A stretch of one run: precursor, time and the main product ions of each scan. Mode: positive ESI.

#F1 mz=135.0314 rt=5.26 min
mass/charge: 56.9643 84.9590 102.9695
INTENSITY: 37 100 13

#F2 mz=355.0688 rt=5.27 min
mass/charge: 72.0801 73.0461 74.0457 74.0497 90.0907 91.0566 92.0562 92.0614 107.9659 267.9985 268.9767 269.9775 285.0083 286.0085 311.2927
INTENSITY: 13 75 15 8 4 100 14 5 4 5 7 11 23 64 5

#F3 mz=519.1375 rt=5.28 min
mass/charge: 73.0461 91.0564 149.0437 167.0542 225.0416 239.0934 281.0496 283.0294 299.0603 344.9751 359.0266 415.0360
INTENSITY: 20 21 22 47 7 10 10 9 100 24 8 8

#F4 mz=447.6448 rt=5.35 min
mass/charge: 73.0461 74.0458 75.0429 91.0566 92.0560 93.0534 107.9662 149.0224 149.0441 151.0405 167.0545 168.0550 169.0510 225.0414 226.0418 227.0398 326.9811 344.9893 359.0268 360.0265 361.0252 362.0248 415.0346
INTENSITY: 77 6 10 100 7 13 8 17 12 8 39 10 11 18 5 9 6 8 18 17 77 19 6

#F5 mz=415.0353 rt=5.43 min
mass/charge: 73.0460 91.0564 295.1942 313.2033 326.9662 331.2142 344.9748 415.0354
INTENSITY: 69 95 4 19 8 12 100 24

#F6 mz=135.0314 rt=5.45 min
mass/charge: 56.9643 84.9589 102.9694
INTENSITY: 37 100 12

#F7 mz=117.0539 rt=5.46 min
mass/charge: 56.9643 84.9589 102.9694
INTENSITY: 98 100 12

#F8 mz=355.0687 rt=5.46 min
mass/charge: 72.0802 73.0462 74.0458 91.0566 92.0561 268.9778 269.9778 285.0082 286.0087
INTENSITY: 9 70 10 100 16 5 13 28 65

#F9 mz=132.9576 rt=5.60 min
mass/charge: 56.9417 68.9815 72.9364 86.0956 86.9919 91.0232 104.9069 105.0023 105.0689 119.0179 123.0128
INTENSITY: 8 47 5 5 81 5 12 100 10 17 16

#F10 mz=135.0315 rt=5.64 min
mass/charge: 56.9643 84.9589 102.9695 107.0000
INTENSITY: 39 100 12 4

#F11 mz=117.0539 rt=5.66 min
mass/charge: 56.9643 84.9590 102.9695
INTENSITY: 98 100 12

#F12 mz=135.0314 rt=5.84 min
mass/charge: 56.9643 84.9589 102.9695
INTENSITY: 38 100 13

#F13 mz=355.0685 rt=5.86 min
mass/charge: 61.0098 72.0801 73.0461 74.0456 74.0498 91.0566 92.0561 268.9769 269.9770 285.0082 286.0086 311.2937
INTENSITY: 6 12 66 13 6 100 17 6 13 24 60 5

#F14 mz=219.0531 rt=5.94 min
mass/charge: 56.9643 112.9902 115.0058 131.0006 133.0163 149.0112 151.0268 189.0424 191.0580 203.1419 209.0686 219.0528
INTENSITY: 100 12 19 13 43 5 21 5 23 6 7 4

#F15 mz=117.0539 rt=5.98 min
mass/charge: 56.9644 84.9590 102.9695
INTENSITY: 94 100 12

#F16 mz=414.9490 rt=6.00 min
mass/charge: 73.0464 91.0568 139.0125 218.9689 295.1941 313.2037 326.9663 331.2146 344.9751
INTENSITY: 68 100 9 54 4 18 8 9 94

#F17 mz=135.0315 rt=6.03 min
mass/charge: 56.9643 70.9795 84.9590 88.9897 102.9695 107.0001
INTENSITY: 37 4 100 4 12 4

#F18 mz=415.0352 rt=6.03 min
mass/charge: 73.0460 91.0565 295.1943 313.2036 326.9652 331.2140 344.9748 415.0352
INTENSITY: 68 91 5 18 7 10 100 20

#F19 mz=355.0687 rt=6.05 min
mass/charge: 57.0694 72.0801 73.0461 74.0457 74.0497 91.0566 92.0562 107.9663 268.9773 269.9774 285.0081 286.0088 342.2391
INTENSITY: 5 10 67 8 7 100 18 5 5 11 27 65 5

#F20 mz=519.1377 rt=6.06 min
mass/charge: 73.0461 91.0565 149.0437 167.0542 223.0625 225.0415 239.0937 281.0503 283.0282 299.0602 344.9747 359.0268 415.0347
INTENSITY: 23 24 21 43 4 8 10 12 8 100 22 7 9

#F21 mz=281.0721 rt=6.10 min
mass/charge: 73.0461 84.9589 91.0566 239.0615 249.0464 257.0719 266.9983 267.0563
INTENSITY: 6 6 6 24 4 100 13 36

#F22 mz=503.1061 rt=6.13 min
mass/charge: 73.0461 91.0566 92.0559 107.9658 149.0438 150.0448 167.0544 168.0548 205.9325 235.0467 239.0930 240.0948 281.0505 282.0491 283.0294 284.0314 299.0603 300.0611 315.3838 344.9752 345.9757 359.0265 360.0275 416.0353
INTENSITY: 37 39 8 12 35 13 82 25 5 5 12 13 10 6 6 6 87 100 5 25 38 10 18 26

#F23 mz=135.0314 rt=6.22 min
mass/charge: 56.9643 84.9590 102.9695 107.0000
INTENSITY: 39 100 14 5

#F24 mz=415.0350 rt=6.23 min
mass/charge: 73.0461 91.0565 295.1949 313.2037 326.9657 331.2140 344.9751 415.0349
INTENSITY: 71 96 5 24 6 13 100 25

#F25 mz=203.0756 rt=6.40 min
mass/charge: 56.9643 84.9589 102.9694 117.0388 135.0492 147.0319 165.0423 175.0266 193.0372
INTENSITY: 66 100 14 4 9 13 6 5 4

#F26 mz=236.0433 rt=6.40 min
mass/charge: 55.9339 56.9643 57.0695 58.0727 63.8834 67.9022 70.9800 84.9589 85.9622 102.9695 104.9626 112.9901 115.0058 121.9924 131.0005 133.0162 140.0024 146.0029 147.0317 148.0354 149.0117 180.1093 189.0422 191.0581 194.0399 209.0679 212.0526 236.0425
INTENSITY: 5 100 18 7 5 5 6 90 14 12 5 13 9 21 18 19 7 6 7 8 10 13 17 19 5 5 5 5

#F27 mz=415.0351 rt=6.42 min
mass/charge: 73.0460 91.0565 295.1943 313.2038 326.9651 331.2143 344.9750 415.0357
INTENSITY: 65 88 5 25 8 12 100 21

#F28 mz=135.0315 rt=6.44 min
mass/charge: 56.9643 70.9796 84.9590 88.9897 102.9695 107.0000
INTENSITY: 38 5 100 4 13 4

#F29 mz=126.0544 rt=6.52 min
mass/charge: 53.0382 55.0537 56.0490 68.0488 69.0567 70.0645 76.0301 80.0487 81.0329 82.0645 83.0722 84.0436 98.0592 108.0434 126.0544
INTENSITY: 15 8 10 6 4 13 8 100 5 5 10 8 17 22 29

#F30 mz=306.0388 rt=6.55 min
mass/charge: 56.9644 93.0691 101.9490 107.0849 119.0199 119.9594 132.0799 137.9702 174.0217 188.0368 192.0321 199.0518 206.0476 215.0477 217.0638 231.0681 233.0588 235.0745 243.0433 261.0218 261.0535 261.0851 279.0285 279.0638
INTENSITY: 24 4 40 5 4 14 35 7 28 9 28 4 13 22 46 4 8 25 11 4 100 5 8 36

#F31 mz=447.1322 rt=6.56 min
mass/charge: 56.9645 174.0218 175.0249 192.0323 215.0479 216.0512 217.0638 218.0668 235.0741 236.0775 243.0432 244.0463 261.0536 262.0565 279.0639 280.0671 316.0590 317.0620 403.1143 431.1086
INTENSITY: 6 9 5 7 5 4 29 22 10 8 13 11 100 95 32 32 4 6 11 9

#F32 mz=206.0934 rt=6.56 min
mass/charge: 118.0642 119.0677 131.0677 132.0798 133.0833 143.0681 144.0764 145.0833 146.0592 147.0625 160.0941 171.0625 189.0731
INTENSITY: 19 45 4 4 13 7 10 27 28 100 11 12 49

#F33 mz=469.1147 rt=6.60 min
mass/charge: 283.0354 301.0457 338.0414 339.0490 340.0556 357.0600 452.0845 469.1132
INTENSITY: 48 10 5 44 3 5 2 100

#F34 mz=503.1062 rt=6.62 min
mass/charge: 73.0461 91.0566 107.9660 119.8952 149.0438 150.0449 167.0544 168.0553 207.1686 239.0933 240.0955 249.0598 281.0503 282.0509 283.0313 299.0604 300.0612 344.9741 345.9757 359.0269 360.0282 415.0333 416.0365
INTENSITY: 35 34 5 4 39 14 83 30 4 14 9 19 10 8 6 76 100 18 36 6 14 5 17

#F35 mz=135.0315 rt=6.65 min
mass/charge: 56.9643 70.9796 84.9590 88.9897 102.9695 107.0001
INTENSITY: 38 6 100 4 12 5

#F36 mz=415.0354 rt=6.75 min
mass/charge: 73.0460 91.0564 313.2032 326.9662 331.2140 344.9748 415.0349
INTENSITY: 72 88 19 8 9 100 24

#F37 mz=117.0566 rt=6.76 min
mass/charge: 56.9644 84.9590 90.0457 102.9695 117.0565
INTENSITY: 95 100 5 11 11

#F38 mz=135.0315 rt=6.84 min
mass/charge: 56.9643 70.9796 84.9589 88.9897 102.9694 107.0000
INTENSITY: 39 6 100 5 12 5

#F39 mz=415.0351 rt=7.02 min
mass/charge: 73.0460 91.0564 107.9657 295.1935 313.2033 326.9648 331.2141 344.9749 415.0349
INTENSITY: 72 92 6 5 20 5 12 100 22

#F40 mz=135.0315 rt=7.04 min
mass/charge: 56.9644 70.9797 84.9590 88.9898 102.9695 107.0002
INTENSITY: 40 7 100 5 12 5

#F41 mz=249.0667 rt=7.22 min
mass/charge: 82.0518 83.0552 92.9997 110.0827 111.0864 121.0309 122.0340 128.0445 129.0479 203.0789
INTENSITY: 12 9 4 7 15 100 76 41 32 12

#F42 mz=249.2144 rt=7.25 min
mass/charge: 82.0518 83.0551 92.9999 110.0827 111.0863 121.0309 122.0341 123.0263 128.0446 129.0480 203.0786
INTENSITY: 15 11 4 11 15 100 82 6 52 29 13

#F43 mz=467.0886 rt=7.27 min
mass/charge: 198.9937 217.0052 260.9963 267.0578 283.0520 285.0678 301.0619 303.0780 308.0146 311.0478 329.0572 335.1206 337.0267 341.0933 345.0146 347.0677 353.1301 355.0372 358.9613 364.0441 369.1258 371.1407 373.0473 379.1124 391.0574 397.1195 415.1295 433.1384
INTENSITY: 8 14 9 18 14 42 12 24 9 9 28 12 8 8 11 17 75 13 12 11 13 41 100 7 97 26 68 12

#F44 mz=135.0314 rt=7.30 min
mass/charge: 56.9643 70.9796 84.9589 88.9898 102.9695 107.0000
INTENSITY: 41 8 100 6 12 5

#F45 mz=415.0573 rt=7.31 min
mass/charge: 73.0460 91.0564 288.9894 295.0512 295.1929 313.0617 313.2035 326.9666 331.0719 331.2149 344.9748 401.0415
INTENSITY: 68 90 5 4 5 9 21 6 6 11 100 4

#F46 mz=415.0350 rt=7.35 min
mass/charge: 73.0460 91.0564 295.1943 313.2035 326.9656 331.2135 344.9749 415.0354
INTENSITY: 72 95 4 20 8 11 100 24

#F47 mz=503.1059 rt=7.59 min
mass/charge: 73.0462 91.0566 107.9658 130.0296 149.0439 150.0439 167.0544 168.0553 239.0934 240.0944 243.8570 281.0497 282.0509 283.0293 284.0282 299.0603 300.0610 344.9755 345.9753 359.0274 360.0264 415.0358 416.0351 446.1264
INTENSITY: 39 40 32 5 43 11 87 29 16 17 5 11 8 10 5 74 100 18 40 6 19 7 26 5

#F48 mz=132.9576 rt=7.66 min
mass/charge: 56.9418 68.9816 72.9365 86.9920 91.0233 104.9070 105.0025 105.0691 119.0181 123.0130
INTENSITY: 6 48 4 80 5 10 100 6 18 15

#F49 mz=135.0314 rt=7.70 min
mass/charge: 56.9643 70.9796 84.9589 88.9897 102.9694 107.0000
INTENSITY: 43 9 100 6 12 6

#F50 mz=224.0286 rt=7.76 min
mass/charge: 56.9643 62.9812 192.0324 210.0427 224.0282
INTENSITY: 62 4 14 100 21

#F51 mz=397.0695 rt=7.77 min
mass/charge: 56.9646 174.0226 192.0323 210.0427 218.0123 228.0530 236.0219 254.0323 327.1002
INTENSITY: 9 6 70 100 4 19 51 73 14

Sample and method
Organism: Homo sapiens
Mass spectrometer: Orbitrap Fusion Lumos
Preparation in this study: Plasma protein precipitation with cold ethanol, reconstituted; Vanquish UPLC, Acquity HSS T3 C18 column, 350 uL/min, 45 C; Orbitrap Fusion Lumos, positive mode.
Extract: cold ethanol protein precipitation
Method: C18 HSS T3, positive mode
Material: plasma (NIST RM 8231 suite)
Group: suite 3 material B
Data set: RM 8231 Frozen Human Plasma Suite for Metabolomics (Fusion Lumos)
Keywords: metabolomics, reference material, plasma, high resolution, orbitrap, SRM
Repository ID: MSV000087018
